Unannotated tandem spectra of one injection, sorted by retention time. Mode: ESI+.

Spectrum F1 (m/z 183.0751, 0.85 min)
61.029|9%
69.033|100%
70.039|5%
71.052|8%
73.027|6%
81.034|8%
81.069|5%
83.049|28%
85.027|20%
87.044|6%
91.052|9%
99.046|11%
103.044|4%
104.110|4%
110.974|5%
111.043|10%
137.060|5%

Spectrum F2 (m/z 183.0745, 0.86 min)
61.027|22%
69.033|100%
70.035|4%
73.028|12%
79.056|5%
81.034|8%
83.049|25%
84.049|5%
85.027|33%
87.041|8%
91.057|10%
95.003|5%
95.049|9%
99.042|13%
104.109|7%
111.048|11%
119.052|4%
123.046|4%

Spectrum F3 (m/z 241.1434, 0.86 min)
67.053|19%
70.064|26%
84.080|100%
98.096|24%
110.059|32%
128.106|45%
159.001|22%
179.099|22%
196.096|58%

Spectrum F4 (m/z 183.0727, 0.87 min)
61.028|7%
67.054|5%
69.033|100%
70.037|6%
71.047|13%
73.028|6%
77.035|6%
81.033|9%
83.048|29%
85.029|37%
87.045|10%
91.056|19%
95.047|6%
99.045|5%
103.039|5%
107.050|6%
111.047|12%
111.084|8%
119.047|5%
136.074|5%
148.054|5%

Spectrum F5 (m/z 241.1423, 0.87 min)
84.081|100%
85.067|32%
110.064|95%
128.107|81%
144.115|48%
152.073|32%
196.096|90%

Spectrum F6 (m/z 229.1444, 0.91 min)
70.065|74%
98.059|6%
114.057|16%
114.094|5%
121.060|7%
124.076|14%
142.086|100%
143.092|7%
167.071|14%
168.104|6%

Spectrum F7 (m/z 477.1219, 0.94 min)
89.049|4%
97.030|8%
99.042|6%
124.059|4%
135.044|7%
145.041|8%
153.054|13%
163.039|100%
164.042|13%
181.046|10%
199.074|4%
201.130|5%
205.054|4%
212.088|4%
307.083|4%
325.089|15%
326.098|8%
475.162|4%

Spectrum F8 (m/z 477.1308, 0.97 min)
97.029|5%
119.056|4%
127.037|6%
135.048|4%
153.050|7%
163.039|100%
164.043|13%
325.096|18%
325.157|4%
326.094|4%

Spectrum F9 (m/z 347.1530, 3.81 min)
69.034|5%
79.051|7%
81.069|15%
85.027|9%
93.075|6%
95.082|5%
109.097|6%
121.101|17%
122.107|5%
123.115|9%
133.101|9%
139.111|7%
149.095|15%
150.101|6%
167.108|12%
185.117|100%
186.124|13%

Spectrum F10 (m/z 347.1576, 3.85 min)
81.071|10%
85.028|13%
93.070|7%
95.086|12%
108.045|5%
109.023|5%
109.100|9%
121.105|10%
127.045|6%
139.113|11%
149.095|10%
155.114|5%
167.107|7%
185.118|100%
186.119|20%
187.119|5%

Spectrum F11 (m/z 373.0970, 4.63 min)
95.018|6%
105.034|100%
106.036|14%
141.018|11%
179.068|19%
197.080|18%
229.156|5%

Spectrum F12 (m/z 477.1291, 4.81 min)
97.029|7%
123.045|2%
127.047|3%
135.045|3%
137.061|3%
145.029|4%
153.053|3%
163.039|100%
164.041|17%
177.056|5%
181.051|5%
212.080|2%
267.071|2%
269.084|4%
279.066|4%
297.081|2%
307.079|2%
307.120|3%
315.089|3%
325.088|13%
326.084|4%

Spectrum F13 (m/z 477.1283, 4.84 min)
97.027|5%
117.031|2%
135.045|3%
153.053|4%
163.040|100%
164.044|10%
177.058|3%
181.049|8%
325.090|12%
326.099|3%

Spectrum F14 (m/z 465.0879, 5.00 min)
79.050|8%
85.027|8%
87.042|5%
91.055|5%
97.026|8%
99.043|5%
105.035|56%
109.065|7%
123.044|5%
127.041|7%
137.058|17%
145.049|7%
147.045|10%
149.098|6%
165.056|24%
176.111|5%
303.052|100%
303.215|6%
304.051|15%
304.110|6%

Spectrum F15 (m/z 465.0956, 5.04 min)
85.027|6%
97.027|4%
105.034|40%
109.030|4%
119.055|5%
133.102|5%
137.058|4%
145.052|4%
148.049|5%
165.055|26%
187.204|4%
193.103|3%
231.140|3%
268.075|4%
293.114|4%
303.051|100%
303.156|4%
304.053|12%

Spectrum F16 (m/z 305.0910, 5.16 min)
69.033|9%
77.037|13%
79.054|19%
81.034|5%
81.070|27%
82.077|5%
91.054|22%
95.047|4%
105.034|100%
106.039|8%
106.072|4%
107.047|4%
109.063|22%
110.071|4%
119.050|13%
121.066|6%
137.060|20%
165.056|10%

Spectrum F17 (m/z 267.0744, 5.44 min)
69.032|5%
77.037|16%
79.054|5%
81.033|12%
85.030|7%
99.040|5%
105.033|100%
106.035|10%
109.039|9%
123.080|6%
135.116|11%
145.106|8%
153.118|6%
159.082|8%
163.139|5%
173.136|5%
249.106|10%

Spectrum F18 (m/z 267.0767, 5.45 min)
69.034|8%
77.037|13%
79.055|10%
81.035|7%
85.028|17%
99.039|7%
105.034|100%
106.037|10%
107.087|12%
109.029|6%
123.043|8%
131.083|7%
135.074|6%
137.096|5%
143.090|5%
145.101|6%
165.097|6%
189.122|6%

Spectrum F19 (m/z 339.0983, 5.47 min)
69.033|7%
81.038|5%
105.032|4%
127.042|5%
133.003|4%
145.029|37%
146.038|5%
177.054|100%
178.067|13%

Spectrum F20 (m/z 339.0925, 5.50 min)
81.032|15%
85.029|6%
89.049|5%
117.033|7%
121.101|7%
145.029|56%
146.030|5%
177.057|100%
178.059|12%

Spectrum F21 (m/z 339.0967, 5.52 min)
81.033|6%
97.043|5%
109.025|4%
117.029|4%
137.059|3%
145.028|25%
149.062|4%
177.055|100%
178.057|11%
195.055|4%

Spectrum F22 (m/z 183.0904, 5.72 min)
67.054|32%
79.056|4%
81.069|14%
82.083|4%
91.058|4%
95.048|4%
95.083|5%
96.061|3%
107.085|6%
109.102|100%
110.105|6%
119.083|7%
137.097|47%
138.097|9%

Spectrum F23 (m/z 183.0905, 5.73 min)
67.054|37%
68.058|3%
79.055|6%
81.069|15%
83.048|3%
91.054|4%
93.073|5%
95.090|2%
107.084|6%
109.065|4%
109.102|100%
110.107|6%
119.086|5%
121.097|3%
122.074|2%
137.097|56%
138.102|4%
147.081|2%

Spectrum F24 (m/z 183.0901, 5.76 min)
67.054|30%
79.054|3%
81.070|16%
91.055|4%
94.077|3%
107.088|2%
109.101|100%
110.105|7%
119.085|2%
137.096|48%
137.147|2%
138.099|5%
165.094|3%

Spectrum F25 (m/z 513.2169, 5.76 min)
149.097|100%
149.178|7%
150.116|6%
155.031|5%
165.107|6%
167.065|10%
167.109|6%
168.155|6%
177.055|29%
178.053|6%
185.084|36%
186.085|7%
187.082|7%
195.056|7%
293.180|7%
311.148|18%
321.107|6%
333.160|6%

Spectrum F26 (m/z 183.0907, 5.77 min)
67.054|22%
81.069|12%
95.083|2%
107.085|3%
109.102|100%
110.105|6%
119.087|2%
137.096|54%
138.100|4%
165.093|4%

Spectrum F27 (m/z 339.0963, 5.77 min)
109.026|7%
117.035|7%
145.030|30%
145.115|6%
149.059|6%
175.120|5%
177.055|100%
178.059|12%
195.063|6%
246.981|5%
296.855|7%

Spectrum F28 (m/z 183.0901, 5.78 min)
67.054|23%
68.056|2%
69.069|3%
79.054|2%
81.069|11%
91.056|3%
93.070|2%
95.085|2%
107.087|4%
109.102|100%
110.103|5%
119.089|3%
137.096|45%
138.100|4%

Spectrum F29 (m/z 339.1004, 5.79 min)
69.033|14%
81.034|5%
85.037|6%
97.028|10%
117.037|12%
127.038|7%
145.026|28%
146.033|11%
177.055|100%
178.058|6%
179.114|6%

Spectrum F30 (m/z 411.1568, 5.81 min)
73.026|6%
83.049|25%
84.054|6%
93.070|11%
101.062|6%
103.053|47%
104.061|5%
121.064|100%
131.049|23%
149.060|40%
150.061|5%
201.156|6%
237.105|7%
250.144|6%

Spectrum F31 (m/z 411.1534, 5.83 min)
83.050|31%
85.025|7%
93.070|28%
103.054|48%
121.066|100%
122.067|11%
122.100|4%
131.049|21%
149.058|41%
150.059|4%

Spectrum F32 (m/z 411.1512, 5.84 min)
71.012|5%
77.037|4%
79.054|5%
83.049|32%
91.058|6%
93.070|27%
94.071|4%
101.060|12%
103.054|56%
104.059|6%
121.065|100%
122.068|6%
127.051|4%
131.049|18%
132.056|4%
149.058|45%
150.060|4%
191.097|4%
249.125|5%

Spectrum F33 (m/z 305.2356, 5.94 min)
81.070|8%
91.054|11%
93.069|100%
94.074|10%
95.051|4%
95.086|62%
96.089|6%
105.032|6%
105.065|7%
107.062|5%
107.087|55%
135.072|6%
135.118|89%
136.120|12%
153.126|14%

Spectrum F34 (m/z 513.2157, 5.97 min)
121.099|4%
137.080|4%
149.096|100%
150.101|12%
167.070|5%
167.106|25%
185.082|41%
186.094|4%
293.130|12%
294.146|3%
311.155|18%
312.151|4%
333.166|11%
334.185|6%
470.993|4%

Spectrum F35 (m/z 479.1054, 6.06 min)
153.129|2%
163.040|16%
317.065|100%
318.072|15%
319.075|3%
325.100|3%

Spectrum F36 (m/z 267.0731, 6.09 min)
69.034|11%
77.040|16%
79.058|10%
93.068|6%
95.087|5%
99.045|16%
101.064|6%
105.034|100%
106.037|8%
107.110|6%
117.083|9%
119.087|8%
121.100|7%
125.093|6%
127.044|5%
129.067|7%
131.083|10%
147.116|6%
152.103|6%
159.092|7%
161.135|5%
164.118|5%
189.083|6%
189.120|5%
197.134|6%
204.070|8%
219.105|6%
231.111|6%
249.111|14%

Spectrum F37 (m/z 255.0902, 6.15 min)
77.038|6%
79.056|10%
81.068|3%
91.055|3%
93.070|4%
95.082|3%
103.054|10%
105.071|59%
106.071|6%
107.083|4%
109.064|3%
111.080|2%
119.088|3%
121.098|3%
131.048|3%
131.085|4%
133.066|100%
134.066|14%
135.073|3%
135.154|3%
136.121|3%
147.117|3%
159.116|6%
161.102|2%
175.142|3%
177.128|10%
178.133|4%

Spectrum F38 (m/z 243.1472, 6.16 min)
59.048|5%
69.071|6%
71.051|11%
76.040|5%
79.051|7%
81.069|11%
85.062|5%
95.086|9%
99.044|39%
105.071|26%
107.083|8%
109.067|5%
109.100|12%
119.087|25%
123.080|5%
145.112|8%
147.080|14%
147.118|26%
151.114|22%
161.131|16%
165.134|6%
179.144|100%
180.154|6%
189.128|8%
207.139|12%

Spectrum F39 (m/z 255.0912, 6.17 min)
77.038|5%
79.053|7%
103.055|6%
105.036|4%
105.071|51%
106.076|6%
107.085|3%
119.085|4%
131.051|2%
133.066|100%
134.066|14%
147.116|2%
177.124|6%

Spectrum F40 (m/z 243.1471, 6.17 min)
71.048|10%
83.086|7%
85.032|5%
91.055|5%
93.069|7%
95.085|11%
99.043|35%
105.071|20%
107.087|21%
109.067|5%
109.101|10%
119.087|29%
121.106|8%
133.101|11%
135.117|8%
137.135|7%
147.082|18%
147.116|32%
149.095|12%
151.113|13%
161.133|25%
163.114|5%
165.123|6%
179.144|100%
180.153|12%
189.127|10%
207.133|26%

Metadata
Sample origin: Eremophila dempsteri
Acquired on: micrOTOF-Q II
Phylogenetic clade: h
Material: leaf extract
Setting: eremean
Title: Plant tribe Myoporeae: 291 species and subspecies
